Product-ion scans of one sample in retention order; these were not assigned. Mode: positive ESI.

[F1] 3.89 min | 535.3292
89.0604=56;
95.0495=57;
97.0651=47;
99.0445=62;
107.0859=56;
109.0649=47;
109.1014=49;
123.0805=51;
125.0962=94;
135.0805=46;
137.0598=108;
161.0596=45;
167.0702=52;
199.0958=45;
213.1116=118;
227.1270=46;
309.1665=51;
373.1870=51;
419.2426=86;
477.2842=51;
517.3196=51;
535.3282=1000

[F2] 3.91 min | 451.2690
81.0705=77;
93.0704=90;
95.0507=67;
95.0860=91;
99.0456=122;
107.0859=113;
109.0663=78;
109.1015=75;
111.0808=65;
119.0872=72;
123.0806=80;
125.0963=134;
133.1013=67;
137.0596=118;
149.0962=76;
163.1116=67;
165.0906=80;
249.1464=70;
309.1664=67;
419.2395=101;
433.2636=66;
451.2681=1000

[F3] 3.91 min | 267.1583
81.0705=296;
85.0654=259;
93.0704=250;
95.0497=202;
95.0860=318;
97.0652=215;
99.0445=330;
107.0858=308;
109.0288=206;
109.0664=237;
109.1028=182;
111.0820=193;
121.1014=243;
123.0807=214;
125.0977=243;
132.0444=276;
167.1066=205;
191.1095=216;
209.1174=337;
231.1379=246;
249.1483=344;
267.1615=1000

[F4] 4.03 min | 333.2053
81.0705=254;
93.0703=258;
95.0860=293;
107.0859=299;
109.0651=221;
119.0858=206;
123.0806=209;
133.1013=261;
137.0597=906;
143.0874=206;
143.1178=207;
167.0703=1000;
171.1169=247;
173.1327=461;
197.1325=300;
199.1480=636;
257.1899=290;
269.1897=833;
270.1928=208;
287.2003=538;
288.0990=234;
315.1951=259

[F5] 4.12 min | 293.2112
81.0705=701;
93.0703=805;
95.0496=695;
95.0870=773;
99.0445=548;
99.0819=513;
105.0703=515;
107.0859=928;
109.0651=490;
109.1028=660;
119.0858=500;
121.1014=606;
123.0806=725;
125.0962=574;
127.1119=673;
133.1013=575;
147.1167=484;
149.0981=644;
151.1118=1000;
155.1066=484;
163.1116=480;
275.2049=531

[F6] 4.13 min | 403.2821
81.0705=21;
89.0602=30;
95.0859=27;
97.1016=20;
107.0871=23;
125.0962=33;
133.0861=23;
189.1122=25;
226.2164=166;
227.1312=20;
227.2196=31;
270.2426=1000;
271.2459=213

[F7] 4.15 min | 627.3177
81.0713=44;
83.0504=39;
87.0456=38;
89.0602=97;
95.0498=60;
95.0861=55;
99.0445=53;
101.0602=51;
107.0860=68;
109.0656=43;
113.0612=37;
123.0823=50;
125.0962=88;
133.0876=53;
133.1029=43;
137.0614=40;
149.0965=47;
153.0930=37;
167.0702=66;
184.0762=34;
260.1138=51;
627.3193=1000

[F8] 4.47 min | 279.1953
81.0704=810;
91.0547=350;
93.0714=507;
95.0496=410;
95.0860=876;
99.0446=507;
99.0808=353;
105.0702=344;
107.0859=518;
109.0664=585;
109.1015=467;
111.0821=340;
119.0857=367;
121.1015=414;
125.0963=328;
133.1029=311;
149.0233=416;
151.1118=633;
163.1118=325;
175.1117=295;
261.1891=360;
279.1993=1000

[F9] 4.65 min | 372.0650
98.9846=1000;
174.9921=314;
176.9890=90;
250.9999=134;
252.9970=76;
327.0075=37;
329.0050=40

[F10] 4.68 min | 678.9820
98.9846=75;
111.0443=22;
139.0154=70;
196.9740=20;
201.1119=21;
227.1273=21;
272.9819=118;
274.9788=169;
276.9761=29;
348.9899=308;
349.9934=69;
350.9869=1000;
351.9902=127;
352.9839=462;
353.9867=32

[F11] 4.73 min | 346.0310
77.0159=111;
79.0129=26;
81.0704=28;
98.9846=1000;
174.9921=200;
176.9917=137;
227.2003=36;
234.9078=40;
240.2322=25;
250.9999=43;
252.9184=76;
253.0011=101;
274.9391=87;
292.9495=115;
310.9213=35;
314.9706=51;
328.9321=29;
329.0047=31;
332.9806=100

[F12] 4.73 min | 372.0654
98.9846=1000;
174.9921=285;
176.9916=79;
250.9998=112;
253.0012=57;
295.0468=22;
327.0070=28;
329.0051=32

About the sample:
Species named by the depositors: Bike
Instrument: Q Exactive
Preparation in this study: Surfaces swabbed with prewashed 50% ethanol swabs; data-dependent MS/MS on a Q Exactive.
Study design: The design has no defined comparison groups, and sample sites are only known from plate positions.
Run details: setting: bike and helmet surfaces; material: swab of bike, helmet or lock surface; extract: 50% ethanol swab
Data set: Wide MS Course Human Habitat Group 1
